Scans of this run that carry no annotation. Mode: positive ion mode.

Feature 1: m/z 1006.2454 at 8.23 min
strong (>30%): 1006.2432 1004.2471 1003.2429
medium (5-30%): 1004.6508 1004.4099 796.0638 665.4573 664.4564 610.4011 609.4085 608.3889 580.4214 553.3223 552.3264 551.3215 546.2900 522.3910 520.6592 497.2957 496.2771 495.2641 439.1997 432.0798 406.3029 384.1450 356.0761 345.1671 345.0116 344.1803 344.0068 343.2762 343.1472 342.2688 342.0199 287.1920 219.1821

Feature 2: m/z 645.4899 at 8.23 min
strong (>30%): 645.4855
medium (5-30%): 643.4317 642.4708 642.4057 641.9512 612.9084 603.4258 599.3748 592.1510 591.3860 590.0461 579.4341 570.3719 561.3340 556.0979 516.4805 505.3106 491.4570 479.2719 375.2047 370.2326 358.8632 317.9878 313.2357 313.1899 310.3083 299.1458 243.1774 229.1552 215.1464 214.1549 199.1481 171.1026 158.9623 121.0133 107.9716

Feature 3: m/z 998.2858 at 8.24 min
strong (>30%): 663.4532 607.3905 551.3288 495.2626 371.0939 360.0278 359.0284 356.0698 355.0707 299.0601 285.0088
medium (5-30%): 664.4567 608.3915 552.3305 496.2701 447.1176 446.1227 445.1187 440.2026 439.2010 431.0838 430.0892 429.0864 372.1010 361.0301 341.0150 300.0618 286.0056 282.0499 281.0511 268.9875 266.9983 225.0461 223.0616 149.0463 147.0676

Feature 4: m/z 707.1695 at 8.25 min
strong (>30%): 707.1666
medium (5-30%): 705.5240 705.4075 704.4817 703.9588 687.4823 621.9042 565.3825 514.5872 496.2653 439.1954 431.1393 430.0779 407.2503 399.8657 361.2122 360.0368 358.0710 356.0673 344.0290 317.1367 307.1262 286.9930 285.0273 268.0114 229.1583 228.0429 227.0601 225.0701 218.1550 208.0305 199.1256 179.0579 159.1179 149.0417 124.0838

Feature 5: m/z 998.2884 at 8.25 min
strong (>30%): 663.4481 608.3876 607.3914 551.3220 495.2694 430.0880 429.0892 371.1028 360.0310 359.0276 357.0637 356.0703 355.0706 341.0188 301.0623 299.0607 285.0115 281.0491 266.9956
medium (5-30%): 664.4603 552.3284 496.2738 445.1300 445.1055 440.2017 431.0800 372.1015 361.0262 342.0205 300.0611 297.0849 225.0472 223.0681 207.0343 149.0432 147.0625

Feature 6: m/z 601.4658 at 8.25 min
strong (>30%): 601.4614 328.1632
medium (5-30%): 599.5131 599.4476 599.3143 598.9120 598.3521 570.2960 567.3719 559.4213 541.3380 533.8116 463.2304 425.2048 355.9209 330.1766 330.0392 329.1772 324.1754 322.1624 321.2079 318.9931 294.2368 293.1351 273.2697 268.1450 235.1168 226.9462 197.0068 195.0010 184.8919 180.9825 180.0099 164.9890 123.0904 109.0955

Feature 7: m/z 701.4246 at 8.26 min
strong (>30%): 701.4282 646.3741 645.3482 358.0681 355.0662
medium (5-30%): 699.4814 698.9745 698.4566 686.5831 685.4310 599.4187 583.8694 558.4049 475.9967 415.0593 371.1011 360.0269 359.0243 314.3075 301.0526 299.2664 299.0550 282.0547 281.0463 280.9294 267.9820 229.9996 226.9333 225.0472 223.0663 207.0267 187.0986 184.8892 149.0458 147.0683 117.0907

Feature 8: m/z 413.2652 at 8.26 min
strong (>30%): 411.3703 411.3255 401.4752 400.3394 399.3286 398.3417 383.3288 355.3354 354.1696 343.2247 327.1817 301.1389 288.2521 277.2752 272.2015 270.1825 267.0966 246.1848 239.1563 214.1579 208.9991 187.0850 186.1009 185.1139 184.8919 184.1133 175.1511 171.0063 167.1477 162.9391 159.0803 149.1319 119.0804 116.1021
medium (5-30%): 410.7320 300.1623

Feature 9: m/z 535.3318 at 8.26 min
strong (>30%): 535.3332 533.3423 533.3324 282.2720 215.0092
medium (5-30%): 532.3503 518.4908 498.9065 497.2674 495.3799 493.4269 489.3327 487.3037 390.1823 377.1425 369.2874 355.0728 347.1184 347.0850 344.9673 316.7965 303.1697 302.2140 300.3002 285.0072 279.1176 230.9817 225.0880 214.0589 203.8065 192.8759 191.1165 135.0070 124.9077 120.0816 100.9385

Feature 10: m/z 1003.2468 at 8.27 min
strong (>30%): 1003.2443 495.2667
medium (5-30%): 940.6027 939.5971 664.4607 663.4476 608.3965 607.3921 552.3337 551.3287 496.2696 439.1957 431.0905 373.0964 371.1007 361.0234 360.0281 359.0277 357.0674 356.0701 355.0675 344.0135 343.0146 342.0248 341.0178 301.0585 300.0634 299.0619 286.0131 285.0084 281.0522 267.0008 225.0434 223.0604 149.0446 147.0674

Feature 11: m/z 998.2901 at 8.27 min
strong (>30%): 495.2649 359.0288 356.0681 355.0694 341.0146 299.0603 281.0532
medium (5-30%): 939.6076 663.4538 607.3901 551.3249 431.0821 430.0932 429.0857 415.0335 372.0980 371.1005 361.0257 360.0258 358.0730 357.0655 343.0185 342.0196 300.0634 285.0096 282.0529 267.9969 267.0009 239.0982 225.0457 223.0645 221.0825 207.0330 167.0572 149.0448 147.0664

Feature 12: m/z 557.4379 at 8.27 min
strong (>30%): 557.4412
medium (5-30%): 555.8538 555.3753 555.1502 554.8665 554.4745 554.3513 536.4865 527.1600 525.8493 511.4044 507.4200 506.4789 489.3326 473.3125 445.2373 443.2824 438.3515 413.0342 409.4950 406.2387 387.2196 357.1309 332.8508 315.1761 314.1875 289.1481 287.8804 283.2793 251.1435 231.2327 202.1703 197.9673 163.1144 129.9854 119.0869

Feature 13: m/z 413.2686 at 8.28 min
strong (>30%): 413.2733 411.3694 411.3412 406.8928 400.3553 399.3544 398.3350 386.0143 384.3034 369.1343 342.0751 280.1725 275.2737 271.1779 268.1025 246.1866 245.1677 244.1904 244.1000 243.9539 226.9491 212.1384 199.1340 194.1966 192.1634 187.1068 186.0967 172.1142 163.1169 161.1276 160.1161 158.0927 147.0948 107.9633 107.0780 105.0691

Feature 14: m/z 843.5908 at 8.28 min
strong (>30%): 757.5115 756.5049 755.4980
medium (5-30%): 843.5897 840.9924 839.5154 814.5818 813.6042 813.5889 797.5695 783.5614 728.4857 715.4962 706.5379 685.4436 679.9238 447.2552 391.2050 363.1590 360.2935 346.2289 268.1709 258.9561 243.9445 243.1325 223.0858 219.1850 185.1075 184.1700 184.1093 182.1847 182.0988 179.1218 178.1641 143.0627 115.0920

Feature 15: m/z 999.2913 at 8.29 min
strong (>30%): 429.0865 371.1018 359.0273 356.0712 355.0703 341.0185 299.0616 281.0521
medium (5-30%): 664.4554 663.4427 607.3840 551.3310 495.2683 445.1183 431.0846 430.0857 417.0298 373.0942 372.1009 360.0316 357.0670 343.0096 342.0166 300.0618 286.0110 285.0092 283.0471 282.0470 267.9983 266.9999 265.0187 239.0983 225.0443 224.0658 223.0629 149.0437

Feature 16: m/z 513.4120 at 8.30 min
strong (>30%): 513.4112
medium (5-30%): 511.5017 511.4028 511.3368 476.3004 469.3760 466.4398 431.3250 401.6664 400.9129 376.2423 359.0780 353.3196 332.2301 329.2476 320.8904 311.2275 304.2413 288.1877 287.1803 274.8082 269.1332 259.2539 259.0969 257.2932 256.1675 250.9384 231.0935 226.1222 222.1503 217.1888 179.8843 179.1830 177.1692 147.1141 133.0736

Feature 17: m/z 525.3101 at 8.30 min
strong (>30%): 525.3117 522.6150
medium (5-30%): 523.5995 523.4933 523.4578 523.2964 522.4982 522.3245 512.4085 505.3462 486.3257 485.4000 482.2742 481.3830 481.3306 477.3826 426.3750 421.2003 412.1407 376.2037 345.2481 285.0137 282.2484 267.0866 259.1642 253.8886 249.1225 247.1975 240.1452 233.1402 217.0861 216.1513 200.0787 185.1148 168.9718 110.1080

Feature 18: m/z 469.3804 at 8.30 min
strong (>30%): 469.3863
medium (5-30%): 467.5237 467.3946 467.3417 454.3630 453.4130 451.2755 436.9982 397.3437 353.6826 347.2776 345.0004 305.1793 295.1488 287.1663 278.1573 277.1723 269.0810 257.1304 255.2191 255.1619 254.1107 243.2083 233.1675 232.2021 230.1045 228.1018 226.2240 201.1104 187.1421 186.0383 185.1354 177.0209 161.1251 157.0758 143.0746

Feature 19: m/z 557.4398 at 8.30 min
strong (>30%): 557.4363
medium (5-30%): 555.8519 555.4698 555.3686 554.8602 554.5500 554.2922 522.5409 519.5198 517.3355 485.3035 469.2725 457.3631 442.3107 427.3043 404.1873 389.2074 383.2584 373.1948 369.2107 341.3392 324.2039 323.2657 321.2434 320.7834 270.2834 266.9858 265.1418 259.2411 191.1796 189.1623 158.9647 151.1584 136.1331 133.0856 112.0779

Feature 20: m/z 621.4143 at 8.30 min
strong (>30%): 621.4153 619.3837
medium (5-30%): 619.4168 619.1027 619.0334 590.4230 585.3705 568.3154 537.4041 534.4000 511.2783 489.3280 475.7663 458.6580 419.3153 399.2130 389.2627 362.2568 341.3466 340.3610 311.2936 306.1745 304.9568 271.1647 260.7109 238.9223 205.1155 174.1279 158.9647 150.9970 146.9982 142.1595 122.0978 121.0650 107.0738 95.0967

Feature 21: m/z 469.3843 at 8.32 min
strong (>30%): 469.3847
medium (5-30%): 467.8036 467.5239 467.4464 467.3036 466.4228 450.3165 427.3539 419.3807 394.2144 371.1561 368.3508 358.2639 343.1841 305.2142 303.7036 288.1068 287.1714 286.9998 276.1892 270.2348 259.1932 239.1162 217.2006 217.1772 201.9638 177.1667 173.1314 172.1168 145.1005 135.1180 132.0814 122.0987 121.0913 108.1433 105.0753

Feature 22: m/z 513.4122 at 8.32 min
strong (>30%): 513.4105 511.3947
medium (5-30%): 511.4822 511.3216 508.9051 498.3968 475.3013 471.3677 469.3920 464.2332 459.2892 457.2910 452.3461 431.1351 418.3257 408.7878 385.2639 355.3278 345.1484 343.2357 324.7812 323.8064 308.2223 279.1308 272.2507 249.7922 241.1889 214.1753 180.8949 177.1693 158.0227 135.1134 120.0873 112.0273 91.0531 76.0380

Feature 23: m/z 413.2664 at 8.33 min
strong (>30%): 411.3221 410.3679 400.3633 399.3763 397.2472 395.1950 394.3093 384.3279 360.1878 342.2887 341.1776 337.2809 311.1855 302.1447 301.1458 298.1897 273.2203 248.0369 244.1684 232.1658 230.1566 228.1320 203.1365 196.1290 187.0632 184.8810 184.1133 180.0713 174.1280 172.1142 161.1327 147.0972 135.1190 93.0716 73.9833 51.9642

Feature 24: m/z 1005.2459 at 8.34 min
strong (>30%): 1005.2424 1003.2411
medium (5-30%): 360.0238 357.0712 356.0670 355.0664
weak (<5%): 607.3779 417.0241 372.1130 371.1063 361.0263 359.0332 344.2969 342.0208 341.0235 287.0033 282.0531 268.9989 268.0504 226.0610 225.0473 224.0633 223.0634

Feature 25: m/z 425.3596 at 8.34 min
strong (>30%): 425.3589 324.3259
medium (5-30%): 423.4255 423.3641 423.1977 410.9458 406.7605 403.1918 381.2119 376.3120 368.2287 360.9021 356.3002 326.2679 302.2970 295.1866 282.1483 276.7551 276.1429 268.1841 225.1388 223.1513 223.0889 215.1814 207.8813 197.8666 189.1597 173.1236 173.0476 164.1456 145.1101 135.1157 133.9729 123.1235 121.0869 109.0934

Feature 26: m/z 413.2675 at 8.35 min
strong (>30%): 411.3805 411.3114 410.3865 409.1563 406.3752 398.3423 384.3387 335.0040 313.1512 301.1522 301.1285 281.2363 280.2126 275.1615 274.2148 269.0334 252.1444 244.1685 232.1264 207.0900 206.1031 198.1242 197.1310 193.0916 186.0737 183.1020 177.1614 172.1037 172.0829 157.1008 151.1438 147.0007 135.1134 123.1124 95.0851 85.9421

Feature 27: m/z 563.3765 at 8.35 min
strong (>30%): 563.3767 561.3999
medium (5-30%): 561.3142 560.6929 526.3824 525.4068 523.2102 522.4001 521.3630 521.2986 521.1681 520.3460 489.2226 435.7511 422.9874 389.2458 379.2442 341.1887 339.0927 311.2944 310.3065 308.3062 295.8914 282.2686 281.2997 267.7247 240.1484 226.9491 226.0475 184.8854 172.1168 163.1500 158.9698 123.1168 122.0987 112.1179

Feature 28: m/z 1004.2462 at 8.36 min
strong (>30%): 1004.2470
medium (5-30%): 432.0902 431.0901 361.0320 360.0238 358.0625 357.0664 356.0729 355.0673 343.0121 341.0184 301.0646 300.0588 299.0590 282.0542 225.0436
weak (<5%): 552.3283 505.1169 417.0212 375.0890 374.1277 373.0978 372.1023 359.0636 359.0286 357.1057 342.0125 340.9754 287.0015 286.1406 285.0085 283.0494 281.0468 270.0005 268.9935 210.0217

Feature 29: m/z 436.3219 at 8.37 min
strong (>30%): 436.3212
medium (5-30%): 421.2993 420.2905 380.2583
weak (<5%): 434.3658 407.2834 406.2779 404.2574 402.4647 392.3199 386.9260 384.2137 381.2564 379.4574 376.0108 367.0342 365.2334 364.2225 352.2306 352.2049 351.2140 350.2103 345.9956 337.2128 334.8510 330.8604 324.1927 321.8360 288.0459 273.0493 242.2936 213.1658 204.0907 143.0889 122.9115 81.9398

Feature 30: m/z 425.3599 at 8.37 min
strong (>30%): 423.3250 407.2882 393.2760
medium (5-30%): 423.2031 422.7336 410.2983 408.2986 394.2876 391.2605 377.2545 375.2702 375.2355 369.2720 366.2477 365.2339 323.2049 311.1800 309.1878 298.2653 281.0861 277.9218 274.8380 246.8910 246.2003 244.1684 238.9962 219.7718 218.8787 205.8488 202.1534 200.1069 186.1144 184.8918 133.9821 97.1240 67.9946

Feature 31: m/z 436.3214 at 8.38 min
strong (>30%): 436.3219
medium (5-30%): 421.2963 420.2908 380.2585
weak (<5%): 427.8931 422.2990 411.2400 407.2758 406.2709 404.2941 404.2582 400.1642 387.9485 383.2102 382.2621 381.2614 379.3423 378.2503 378.2166 366.2340 365.2316 364.2287 362.2503 359.0178 351.2210 350.2141 341.3174 337.1999 334.2649 324.1964 280.7115 233.1495 221.8776 194.0081 193.0667 184.8904

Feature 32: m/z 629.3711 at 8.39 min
strong (>30%): 629.3690
medium (5-30%): 627.4996 627.4448 627.3759 626.4099 620.7333 609.4594 608.3838 602.4290 601.5549 595.9688 565.4724 563.3541 517.4354 517.0416 513.3057 497.3695 479.7558 476.0314 385.2210 376.1035 303.1628 271.0862 264.2062 252.2360 225.0552 223.0502 220.1319 202.9862 195.1019 133.1058 123.0462 117.0885 116.8818

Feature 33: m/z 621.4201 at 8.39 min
strong (>30%): 621.4172 619.3842
medium (5-30%): 618.3060 608.6833 581.4150 581.3688 580.3611 579.4677 579.3846 579.3402 562.4380 553.4868 551.3677 537.4412 520.2916 453.3711 439.2161 422.2673 399.1457 389.2236 384.0032 383.1534 328.0859 317.0162 309.2855 307.1122 230.0781 227.9276 199.1116 171.0193 163.1144 161.0595 158.9573 154.0005 124.0848 122.0987

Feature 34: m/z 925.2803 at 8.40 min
strong (>30%): 923.0129 922.0099
medium (5-30%): 925.2841 790.9821 789.9947 678.9689 677.9730 436.3117 341.0251 281.0369 266.9999 247.9295
weak (<5%): 920.9002 791.9868 781.6808 698.9406 681.9183 565.9630 556.8962 523.7794 516.9692 504.0677 459.7415 437.3147 426.1780 409.9257 408.2551 357.0771 356.0704 285.0462 267.0380 265.9668 256.2218 223.0740 135.9591 135.0093

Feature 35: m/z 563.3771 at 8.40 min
strong (>30%): 563.3746
medium (5-30%): 561.3870 547.5096 529.5390 525.3706 524.3322 523.3757 523.3404 523.2956 522.3774 521.3663 519.3431 389.2707 382.3435 370.7192 357.2701 354.0909 313.8278 310.3079 308.2888 305.2525 296.0969 279.8495 271.1779 253.1155 252.8813 237.9973 197.9755 184.8958 156.9562 150.9824 147.1166 146.0731 137.0870 135.0764 122.0965

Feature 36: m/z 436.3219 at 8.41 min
strong (>30%): 436.3216
medium (5-30%): 421.2938 420.2889 381.2593 380.2597 364.2245 351.2201
weak (<5%): 423.3435 422.2934 411.2403 407.2743 406.2714 404.3035 404.2563 403.8514 388.2778 382.2619 379.0930 378.2406 372.1306 366.2418 365.2345 353.9185 352.2180 350.2078 337.2121 335.9225 325.8510 324.1977 310.1996 259.9948 252.8812 223.1364 184.8899 178.0791 100.0745

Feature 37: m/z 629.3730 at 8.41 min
strong (>30%): 629.3693
medium (5-30%): 627.4107 626.4165 613.3470 604.3061 600.3837 578.8688 569.4501 539.3807 512.3546 502.3754 499.7424 497.2406 488.1841 418.3093 324.8170 320.8833 314.1804 301.2217 283.2491 235.0557 231.1782 226.9491 223.0680 185.1165 184.8837 171.9340 171.0843 168.1423 165.0955 158.9660 157.0808 115.0749
weak (<5%): 543.5024 495.3739 387.3097

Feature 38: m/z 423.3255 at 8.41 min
strong (>30%): 423.3239 407.2886
medium (5-30%): 421.2821 409.2872 408.2804 395.3018 394.2934 393.2744 392.2516 377.3048 366.2517 365.2300 351.2189 350.2177 336.2838 329.0491 328.7387 323.1584 321.1401 314.2474 294.1548 293.1316 261.1128 254.1139 203.0485 185.1342 177.1852 161.1322 161.0847 158.0527 153.1224 150.9824 150.0935 124.9966 121.0869 99.0914

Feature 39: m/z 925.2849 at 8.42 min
strong (>30%): 922.0104
medium (5-30%): 925.2850 923.0087 791.0187 789.9867 678.9819 677.9816 657.9686 427.1653 359.0397 356.0717 355.0824 321.9308 266.9891 209.0048
weak (<5%): 922.4505 791.0004 585.9872 565.9609 561.9706 529.0809 479.2588 472.3950 454.9191 429.0764 427.1540 361.9312 343.0181 341.0105 320.9047 299.9293 285.0004 250.1131 230.8606 207.0184 185.9461

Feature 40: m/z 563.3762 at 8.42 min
strong (>30%): 563.3770
medium (5-30%): 561.3817 560.5420 560.4646 560.3836 533.8390 531.3816 525.3291 524.3717 523.3281 522.3272 516.3086 497.4714 439.3397 405.1523 362.0599 330.1512 306.1851 289.0094 286.9660 282.2839 277.2386 269.8652 252.1727 226.9556 225.0491 223.0918 209.1400 184.8810 173.0214 154.8488 137.1382 136.1123 135.1203 122.0953 80.0839

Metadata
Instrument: maXis
Study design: A library of known pharmacologically active compounds was pooled by plate row and analysed by LC-MS/MS to build reference spectra for a spectral library. Each run holds a pool of compounds from one library stock plate, with no biological comparison.
Dose: 10 µM
Run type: standard
Extract: methanol
Data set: NIH Pharmacologically Active Library
